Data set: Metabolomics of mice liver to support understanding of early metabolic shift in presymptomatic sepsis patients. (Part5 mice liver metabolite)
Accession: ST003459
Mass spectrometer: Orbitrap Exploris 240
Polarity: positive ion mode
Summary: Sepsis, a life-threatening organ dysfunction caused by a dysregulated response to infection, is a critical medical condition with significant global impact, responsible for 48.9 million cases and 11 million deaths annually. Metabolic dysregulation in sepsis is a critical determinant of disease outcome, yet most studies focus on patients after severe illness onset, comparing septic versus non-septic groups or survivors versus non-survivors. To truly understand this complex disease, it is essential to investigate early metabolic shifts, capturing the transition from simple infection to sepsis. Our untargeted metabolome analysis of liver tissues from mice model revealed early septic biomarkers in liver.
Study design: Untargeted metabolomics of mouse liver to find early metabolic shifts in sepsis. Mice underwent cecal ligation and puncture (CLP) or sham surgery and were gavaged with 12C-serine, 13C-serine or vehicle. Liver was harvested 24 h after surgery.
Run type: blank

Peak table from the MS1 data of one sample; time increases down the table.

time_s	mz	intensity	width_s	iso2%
602	367.251	1.8e5	5	-
602	400.342	1.4e5	5	-
602	513.322	1.2e5	82	-
602	359.243	9.0e4	51	-
602	131.070	8.3e4	30	-
602	548.452	8.0e4	19	-
602	587.868	7.8e4	26	-
602	285.206	6.7e4	19	-
602	394.352	6.6e4	9	-
602	326.147	6.5e4	6	-
603	353.230	3.8e5	9	-
603	294.240	3.3e5	5	-
603	348.275	8.1e4	9	-
603	313.178	8.0e4	23	-
603	330.009	5.0e4	6	-
604	309.240	1.2e5	10	-
604	398.232	1.0e5	3	-
604	427.378	7.1e4	25	-
604	700.259	6.2e4	5	-
604	716.437	7.3e4	5	-
604	284.267	7.1e4	7	-
604	267.232	7.1e4	6	-
605	549.918	1.4e5	15	-
605	624.237	7.8e4	24	-
605	507.793	7.2e4	4	-
605	215.126	6.3e4	22	-
605	245.051	5.7e4	12	-
606	97.101	8.9e4	14	-
606	301.237	7.1e4	3	-
606	318.264	6.8e4	3	-
606	332.290	5.1e4	7	-
606	469.329	7.7e4	15	-
606	142.086	6.7e4	7	-
606	569.385	6.4e4	5	-
606	336.311	5.9e4	3	-
607	549.416	2.0e5	19	-
607	491.309	9.2e4	23	-
607	609.881	8.1e4	7	-
607	172.170	7.1e4	28	-
607	600.698	6.8e4	8	-
